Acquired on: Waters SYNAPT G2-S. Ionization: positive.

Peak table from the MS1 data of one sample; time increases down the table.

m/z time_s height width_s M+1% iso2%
215.972 82 6.6e2 20 - -
254.078 82 6.0e2 20 - -
193.930 82 5.8e2 28 - -
185.092 85 3.2e3 15 - -
108.045 85 3.1e3 15 - -
349.138 85 3.1e3 20 - -
230.080 85 2.5e3 20 - -
104.071 85 2.3e3 12 - -
229.097 85 2.2e3 32 - -
143.082 85 2.0e3 12 - -
189.044 85 1.7e3 15 - -
362.083 85 1.5e3 15 - -
234.085 85 9.2e2 15 - -
240.980 85 8.8e2 28 - -
135.056 85 8.0e2 15 - -
182.997 85 7.8e2 23 - -
115.070 85 6.4e2 15 - -
203.035 85 5.4e2 20 - -
328.187 90 6.2e2 15 - -
243.029 90 4.6e2 23 - -
269.111 94 3.5e3 13 - -
152.107 94 3.1e3 28 - -
112.076 94 3.0e3 16 - -
233.113 94 3.0e3 16 - -
167.032 94 2.8e3 32 - -
279.094 94 2.7e3 66 - -
314.082 94 2.5e3 16 - -
147.048 94 2.4e3 13 - -
359.036 94 2.2e3 13 - -
365.045 94 2.2e3 13 - -
195.912 94 9.5e2 23 - -
113.964 94 9.2e2 45 - -
369.055 94 9.0e2 16 - -
137.988 94 8.7e2 32 - -
258.134 94 5.0e2 16 - -
171.149 94 4.5e2 25 - -
325.053 98 3.5e3 25 - -
242.046 98 2.8e3 17 - -
227.125 98 2.7e3 86 - -
222.079 98 2.6e3 17 - -
289.089 98 2.3e3 16 - -
212.103 98 2.3e3 16 - -
155.082 98 1.8e3 16 - -
133.050 98 1.6e3 12 - -
226.069 102 2.7e3 20 - -
150.092 102 2.4e3 58 - -
317.084 102 1.6e3 17 - -
350.123 107 3.5e3 32 - -
244.062 107 3.4e3 20 - -
226.119 107 3.0e3 20 - -
148.061 107 2.0e3 20 - -
255.099 107 1.2e3 49 - -
375.187 110 3.6e3 20 - -
253.068 110 2.4e3 21 - -
197.093 110 2.2e3 33 - -
229.068 110 1.5e3 25 - -
170.081 114 3.3e3 12 - -
114.092 114 2.8e3 33 - -
178.087 114 2.0e3 34 - -
169.134 114 1.8e3 25 - -
238.070 114 1.8e3 21 - -
177.091 114 1.6e3 25 - -
257.097 114 1.5e3 33 - -
326.133 119 3.2e3 13 - -
189.124 119 2.5e3 29 - -
274.091 119 1.9e3 41 - -
257.119 119 1.5e3 41 - -
378.080 119 1.2e3 29 - -
211.108 122 3.6e3 33 - -
159.079 122 3.0e3 17 - -
194.081 122 3.0e3 29 - -
145.064 122 2.7e3 29 - -
164.038 122 2.3e3 36 - -
183.066 122 2.2e3 33 - -
199.096 122 2.2e3 41 - -
441.172 127 3.3e3 46 - -
215.089 127 3.0e3 25 - -
236.092 127 3.0e3 25 - -
240.086 127 2.9e3 29 - -
119.050 127 2.3e3 41 - -
130.087 127 1.7e3 33 - -
206.082 127 1.0e3 49 - -
181.085 131 3.3e3 25 - -
429.171 131 3.2e3 37 - -
273.094 131 2.3e3 46 - -
193.085 131 2.2e3 29 - -
161.060 131 2.0e3 46 - -
205.122 136 3.7e3 29 - -
151.112 136 3.1e3 29 - -
441.136 136 2.0e3 34 - -
153.091 136 1.0e3 41 - -
276.126 139 1.2e3 16 - -
353.155 143 2.6e3 32 - -
443.152 143 1.9e3 50 - -
205.084 148 3.4e3 41 - -
167.107 148 3.3e3 54 - -
332.076 148 2.6e3 24 - -
310.131 148 1.9e3 20 - -
295.151 148 1.6e3 17 - -
269.100 148 1.2e3 29 - -
